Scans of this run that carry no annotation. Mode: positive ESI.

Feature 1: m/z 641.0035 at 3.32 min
Major (over 25%): m/z 602.0215
Minor (up to 25%): m/z 129.1068, 131.0686, 247.9252, 272.1203, 295.0412, 332.8773, 371.0258, 372.0172, 393.9605, 402.9938, 403.0476, 412.8039, 451.0823, 455.9920, 458.2142, 540.0004, 541.9973, 562.0026, 582.0116, 601.9303, 603.0254, 604.0457, 617.9667, 620.0801, 637.9868, 640.9998

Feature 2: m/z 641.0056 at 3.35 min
Major (over 25%): m/z 602.0200
Minor (up to 25%): m/z 109.0728, 116.9243, 185.1209, 292.8721, 329.0089, 334.1188, 354.0880, 413.2486, 445.0131, 455.9533, 455.9854, 469.9676, 470.5311, 518.0093, 520.0026, 540.0014, 542.0510, 582.0128, 603.0342, 619.9627, 641.0070

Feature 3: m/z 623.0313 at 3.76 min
Major (over 25%): m/z 477.9879, 540.0052, 558.0159, 623.0316
Minor (up to 25%): m/z 269.9366, 274.9314, 287.9477, 289.9431, 290.9272, 291.9364, 311.9465, 329.9585, 331.9524, 333.9482, 351.9590, 352.9451, 353.9556, 373.9618, 393.9687, 395.9664, 413.9764, 415.9720, 455.9869, 457.9821, 475.9915, 478.9822, 541.0085, 559.0223

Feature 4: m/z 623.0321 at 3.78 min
Major (over 25%): m/z 477.9883, 540.0052, 558.0171, 623.0311
Minor (up to 25%): m/z 125.9914, 269.9376, 274.9312, 287.9471, 289.9433, 290.9284, 291.9368, 329.9593, 331.9523, 333.9461, 351.9582, 352.9446, 353.9556, 371.9665, 373.9638, 391.9770, 393.9704, 395.9655, 413.9760, 415.9713, 455.9868, 457.9821, 475.9918, 478.9854, 541.0084, 559.0209

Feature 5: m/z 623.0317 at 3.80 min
Major (over 25%): m/z 477.9886, 540.0057, 558.0165, 623.0320
Minor (up to 25%): m/z 269.9359, 274.9312, 287.9479, 289.9439, 290.9260, 291.9383, 329.9586, 331.9520, 351.9590, 352.9428, 353.9568, 373.9616, 393.9703, 395.9672, 413.9764, 415.9722, 455.9872, 457.9818, 475.9931, 478.9869, 541.0099, 559.0208

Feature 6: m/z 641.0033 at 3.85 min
Major (over 25%): m/z 602.0219
Minor (up to 25%): m/z 132.1004, 179.0219, 182.1170, 200.0942, 221.2271, 241.9613, 244.1584, 274.9239, 283.1734, 350.0146, 380.2151, 399.9476, 416.8481, 427.1855, 443.3622, 480.9161, 482.2672, 517.9934, 540.0020, 562.0169, 582.0049, 582.0382, 603.0240, 623.0276, 637.9836, 641.0085

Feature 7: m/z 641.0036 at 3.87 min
Major (over 25%): m/z 602.0195
Minor (up to 25%): m/z 102.0906, 138.9845, 166.1609, 256.1211, 263.0204, 266.9324, 269.1514, 382.0547, 461.9556, 523.0171, 539.9997, 568.7109, 582.0294, 601.8956, 603.0273, 604.0352, 624.0309, 637.9728, 641.0081

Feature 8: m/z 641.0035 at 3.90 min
Major (over 25%): m/z 602.0209, 603.0251
Minor (up to 25%): m/z 111.0792, 122.0001, 129.0840, 215.0427, 241.0564, 277.2163, 303.1588, 331.1479, 337.0054, 340.1655, 356.9833, 372.8795, 376.9339, 387.1037, 422.9645, 451.2971, 455.9751, 479.3402, 518.0071, 521.9781, 537.9922, 540.0096, 548.1719, 582.0287, 622.0319

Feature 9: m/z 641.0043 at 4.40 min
Major (over 25%): m/z 602.0162, 603.0245, 641.0029
Minor (up to 25%): m/z 155.0026, 212.0355, 220.0184, 266.0919, 269.9253, 287.9438, 289.1368, 314.0845, 333.0635, 355.0754, 398.8669, 427.2867, 499.7858, 514.1100, 517.9946, 538.0053, 540.0038, 548.9148, 549.0204, 560.9457, 582.0123, 601.8867, 602.9196, 604.0275, 621.9771, 637.9697

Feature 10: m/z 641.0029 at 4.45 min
Major (over 25%): m/z 602.0229, 603.0277
Minor (up to 25%): m/z 121.0883, 236.9337, 236.9563, 268.9691, 291.0086, 299.0684, 326.0290, 520.0082, 537.0604, 562.0268, 595.0325, 605.3032, 622.0419, 631.0157

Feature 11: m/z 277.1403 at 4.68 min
Major (over 25%): m/z 201.0474, 219.0565
Minor (up to 25%): m/z 105.0721, 109.0679, 121.0676, 136.1027, 149.0253, 158.0709, 171.0287, 173.0502, 175.0679, 195.0119, 199.0233, 212.9990, 216.0900, 217.0135, 218.1030, 220.0586, 221.1136, 277.1382

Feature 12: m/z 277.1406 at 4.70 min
Major (over 25%): m/z 201.0468, 219.0565
Minor (up to 25%): m/z 117.0751, 155.0959, 159.0826, 165.0503, 183.9204, 212.0304, 219.0110, 219.1072, 220.0281, 220.0646, 221.0616, 224.1135, 233.1368, 274.1861, 275.1234, 275.1694, 277.1375

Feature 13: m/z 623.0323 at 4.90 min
Major (over 25%): m/z 477.9887, 540.0060, 558.0176, 623.0313
Minor (up to 25%): m/z 269.9361, 287.9467, 289.9435, 290.9300, 291.9386, 331.9526, 333.9494, 351.9590, 353.9559, 373.9638, 393.9699, 395.9676, 413.9758, 415.9711, 455.9857, 457.9836, 475.9932, 478.9861, 541.0088

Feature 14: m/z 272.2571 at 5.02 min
Major (over 25%): m/z 254.2485
Minor (up to 25%): m/z 100.0657, 102.0852, 104.0702, 105.0729, 106.0839, 157.1061, 159.0310, 178.9479, 184.0129, 189.1118, 207.1580, 212.0530, 217.0209, 225.9690, 226.9618, 255.2540, 256.2640, 257.2523, 272.2579

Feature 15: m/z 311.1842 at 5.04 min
Major (over 25%): m/z 209.1177
Minor (up to 25%): m/z 109.1025, 111.0171, 111.0448, 111.0798, 116.0041, 125.0575, 135.1194, 145.0965, 153.0530, 162.0072, 163.1147, 165.1644, 169.0387, 181.1226, 185.0421, 189.0879, 191.1037, 192.1149, 193.0760, 210.1160, 227.1528, 231.1959, 237.1138, 237.1871, 251.1672, 267.0970, 272.0657, 292.1281

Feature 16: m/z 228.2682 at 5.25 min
Major (over 25%): m/z 228.2684
Minor (up to 25%): m/z 95.0816, 105.0633, 107.0582, 182.1517, 207.0397, 217.0676

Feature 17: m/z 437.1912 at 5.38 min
Major (over 25%): m/z 437.1964
Minor (up to 25%): m/z 100.0001, 141.0772, 152.0618, 153.0635, 163.0390, 169.0671, 184.0367, 199.0186, 200.0149, 202.9828, 228.0926, 228.9645, 241.1197, 261.0754, 263.0998, 298.2307, 303.0099, 303.1069, 309.0225, 310.0640, 326.0286, 341.1252, 344.0226, 359.9980, 362.0091, 404.9691, 415.0850

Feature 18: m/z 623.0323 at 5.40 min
Major (over 25%): m/z 393.9685, 477.9888, 540.0052, 558.0157, 623.0316
Minor (up to 25%): m/z 125.9919, 269.9357, 274.9326, 287.9473, 289.9429, 290.9272, 291.9362, 311.9446, 329.9560, 331.9518, 333.9479, 349.9609, 351.9582, 353.9548, 373.9653, 395.9668, 413.9755, 415.9715, 455.9883, 457.9803, 475.9934, 478.9887, 541.0073, 559.0156

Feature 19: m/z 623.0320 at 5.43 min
Major (over 25%): m/z 477.9893, 540.0059, 558.0160, 623.0314
Minor (up to 25%): m/z 267.9406, 269.9375, 287.9454, 289.9432, 290.9250, 291.9395, 292.9225, 329.9576, 331.9515, 333.9511, 351.9604, 353.9550, 373.9656, 393.9700, 395.9654, 413.9769, 415.9719, 455.9875, 457.9816, 475.9940, 478.9852, 541.0093, 559.0208

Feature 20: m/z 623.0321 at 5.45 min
Major (over 25%): m/z 475.9935, 477.9892, 540.0065, 558.0175, 623.0334
Minor (up to 25%): m/z 125.9925, 269.9366, 287.9468, 289.9426, 290.9276, 291.9388, 311.9462, 329.9560, 331.9524, 333.9483, 349.9641, 351.9591, 352.9417, 353.9544, 373.9656, 393.9712, 395.9671, 413.9764, 415.9724, 455.9874, 457.9834, 476.9939, 478.9885, 541.0103, 559.0213

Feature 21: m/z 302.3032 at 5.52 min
Major (over 25%): m/z 302.3008
Minor (up to 25%): m/z 103.0960, 106.0882, 109.1049, 111.1171, 112.9990, 133.0995, 203.1318, 258.2792, 284.2939, 285.3167

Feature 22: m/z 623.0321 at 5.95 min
Major (over 25%): m/z 477.9892, 540.0052, 558.0161, 623.0322
Minor (up to 25%): m/z 125.9917, 269.9363, 287.9459, 289.9428, 290.9265, 291.9384, 309.9496, 311.9488, 329.9590, 331.9538, 333.9479, 349.9636, 351.9595, 352.9436, 353.9564, 371.9645, 373.9616, 391.9727, 393.9694, 395.9642, 413.9764, 415.9695, 416.9575, 455.9871, 457.9833, 475.9930, 478.9866, 541.0075, 559.0188

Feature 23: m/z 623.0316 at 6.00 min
Major (over 25%): m/z 393.9696, 477.9882, 540.0056, 558.0152, 623.0317
Minor (up to 25%): m/z 125.9918, 247.9350, 267.9406, 269.9350, 287.9465, 289.9394, 290.9270, 291.9369, 311.9465, 329.9607, 331.9523, 333.9500, 351.9595, 352.9434, 353.9537, 371.9662, 373.9631, 395.9619, 413.9763, 415.9725, 416.9686, 455.9866, 457.9814, 475.9940, 478.9887, 494.0025, 541.0084, 559.0167

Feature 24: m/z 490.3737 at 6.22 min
Major (over 25%): m/z 104.1073, 132.1009, 490.3707
Minor (up to 25%): m/z 104.0627, 109.0997, 129.0266, 136.0860, 210.9645, 211.0315, 211.0701, 240.2485, 252.1341, 256.9662, 275.1451, 284.9606, 289.1087, 291.0184, 313.0877, 367.0367, 372.0260, 417.0321, 461.2456

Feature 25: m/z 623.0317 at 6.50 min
Major (over 25%): m/z 477.9890, 540.0060, 558.0167, 623.0333
Minor (up to 25%): m/z 204.9737, 245.9383, 269.9384, 287.9474, 289.9433, 290.9296, 291.9393, 309.9492, 311.9469, 329.9543, 331.9525, 333.9522, 349.9660, 351.9608, 353.9557, 371.9670, 373.9630, 393.9695, 395.9663, 413.9760, 415.9739, 455.9878, 457.9832, 475.9930, 478.9887, 541.0086, 559.0219

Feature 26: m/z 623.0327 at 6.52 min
Major (over 25%): m/z 477.9888, 540.0055, 558.0180, 623.0322
Minor (up to 25%): m/z 125.9928, 247.9321, 269.9379, 287.9464, 289.9432, 290.9277, 291.9402, 311.9445, 329.9558, 331.9522, 333.9514, 351.9601, 352.9446, 353.9554, 373.9634, 391.9771, 393.9694, 395.9663, 413.9771, 415.9738, 455.9863, 457.9795, 475.9937, 478.9850, 541.0075, 559.0250

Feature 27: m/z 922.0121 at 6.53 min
Major (over 25%): m/z 922.0106
Minor (up to 25%): m/z 131.0618, 301.1451, 317.8488, 353.2230, 548.9771, 622.0453

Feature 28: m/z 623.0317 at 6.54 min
Major (over 25%): m/z 393.9695, 475.9938, 477.9897, 540.0049, 558.0171, 623.0319
Minor (up to 25%): m/z 125.9922, 269.9382, 287.9468, 289.9430, 290.9266, 291.9374, 309.9529, 329.9551, 331.9547, 333.9463, 351.9589, 353.9546, 373.9653, 391.9706, 395.9654, 413.9761, 415.9705, 416.9583, 455.9878, 457.9834, 476.9919, 478.9895, 541.0078, 559.0165

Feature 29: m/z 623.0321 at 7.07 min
Major (over 25%): m/z 393.9702, 477.9890, 540.0045, 558.0165, 623.0323
Minor (up to 25%): m/z 125.9928, 204.9741, 247.9336, 287.9460, 289.9392, 290.9268, 291.9378, 329.9545, 331.9533, 333.9492, 351.9588, 353.9561, 373.9661, 395.9687, 413.9742, 415.9725, 455.9864, 457.9826, 475.9940, 478.9916, 541.0084, 559.0175

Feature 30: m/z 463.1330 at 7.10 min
Major (over 25%): m/z 223.0637, 225.0423, 299.0603
Minor (up to 25%): m/z 115.0762, 149.0437, 162.0501, 167.0549, 179.1036, 186.8698, 207.0280, 218.0814, 224.0684, 224.9758, 226.0426, 227.0218, 227.0461, 229.0045, 245.0353, 249.9826, 265.0102, 266.9914, 281.0522, 282.0532, 283.0335, 285.0093, 286.0128, 287.0132, 300.0664, 301.0562, 303.0178, 307.3187, 324.0603, 341.0154, 355.0661, 356.0825, 359.0218

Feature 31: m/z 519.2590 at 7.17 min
Major (over 25%): m/z 519.2618
Minor (up to 25%): m/z 163.9641, 200.8392, 251.0416, 251.1297, 257.0277, 270.0606, 307.1100, 310.0085, 363.1700, 364.1765, 419.2343

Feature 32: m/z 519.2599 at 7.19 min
Major (over 25%): m/z 519.2601
Minor (up to 25%): m/z 120.9757, 123.0464, 251.0547, 307.1103, 308.1028, 363.1744, 364.1794, 365.1776, 405.2943, 517.3519

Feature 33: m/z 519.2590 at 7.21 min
Major (over 25%): m/z 519.2615
Minor (up to 25%): m/z 135.0050, 233.2221, 241.7833, 251.0493, 253.1481, 262.9360, 279.2259, 307.1061, 319.1570, 329.1948, 335.9077, 363.1669, 393.2700, 463.2238, 493.8152

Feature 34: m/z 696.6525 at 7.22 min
Major (over 25%): m/z 311.2953, 312.2964
Minor (up to 25%): m/z 109.1024, 134.0980, 165.0864, 182.9044, 198.0323, 250.1803, 311.2465, 313.3092, 334.1336, 365.2706, 377.2664, 418.1201, 519.2556, 696.6526

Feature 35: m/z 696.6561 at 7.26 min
Major (over 25%): m/z 311.2960
Minor (up to 25%): m/z 95.0884, 124.0899, 138.0689, 171.1080, 311.2188, 312.2766, 312.3014, 325.1231, 334.1948, 365.2018, 423.2160, 694.3922, 696.6600

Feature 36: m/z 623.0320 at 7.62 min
Major (over 25%): m/z 475.9936, 477.9901, 540.0056, 558.0168, 623.0313
Minor (up to 25%): m/z 125.9914, 204.9753, 267.9433, 269.9377, 287.9450, 289.9434, 290.9283, 291.9370, 309.9519, 311.9489, 329.9563, 331.9533, 333.9457, 349.9636, 351.9586, 352.9446, 353.9541, 373.9635, 393.9702, 395.9660, 413.9768, 415.9715, 455.9863, 457.9852, 478.9893, 541.0065, 559.0170

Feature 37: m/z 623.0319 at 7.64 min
Major (over 25%): m/z 475.9930, 477.9887, 540.0051, 558.0172, 623.0330
Minor (up to 25%): m/z 125.9915, 245.9364, 247.9320, 269.9360, 274.9356, 287.9477, 289.9412, 290.9262, 291.9385, 329.9560, 331.9517, 333.9498, 351.9579, 352.9452, 353.9531, 373.9687, 391.9749, 393.9695, 395.9659, 413.9767, 415.9722, 416.9591, 455.9872, 457.9816, 478.9876, 494.0063, 541.0082, 559.0200

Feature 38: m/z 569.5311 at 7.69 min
Major (over 25%): m/z 569.5284
Minor (up to 25%): m/z 113.0828, 117.0412, 117.0746, 121.0670, 131.0894, 136.0527, 147.0885, 155.1753, 181.1269, 182.1124, 184.8909, 215.1807, 245.1936, 256.9509, 268.2874, 286.3052, 311.2969, 313.2884, 314.2839, 317.2474, 318.1485, 318.2541, 319.2478, 331.3019, 332.3025, 339.1848, 351.1890, 353.0295, 414.9187, 551.5112, 552.5226, 553.5112

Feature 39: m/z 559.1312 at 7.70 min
Major (over 25%): m/z 559.1321
Minor (up to 25%): m/z 137.0567, 174.0700, 184.8841, 208.9902, 221.0843, 223.0630, 224.0639, 225.0425, 226.0436, 227.0406, 228.0252, 229.0339, 242.1293, 282.0466, 283.0443, 285.0115, 286.0078, 286.9581, 287.0065, 287.9948, 288.9994, 299.0568, 300.0698, 301.0225, 301.0623, 310.0189, 323.9362, 355.0557, 356.0766, 357.0642, 357.2076, 358.0728, 359.0680, 373.0763, 447.2897

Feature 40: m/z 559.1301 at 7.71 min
Major (over 25%): m/z 559.1331
Minor (up to 25%): m/z 158.9509, 179.1405, 187.9045, 197.1582, 207.0316, 219.0049, 223.0608, 224.0653, 225.0435, 225.1005, 226.0391, 227.0345, 229.0178, 243.1015, 270.9761, 282.0566, 284.9650, 285.0122, 286.0067, 287.0102, 288.0006, 298.0828, 299.0569, 300.0646, 301.0601, 301.2149, 302.0584, 304.0154, 305.0158, 341.0131, 356.0293, 356.0637, 357.0674, 358.0602, 359.0673

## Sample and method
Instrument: Q Exactive
Run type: blank
Project: Coral Organelles
Keywords: Coral, non-targted metabolomics
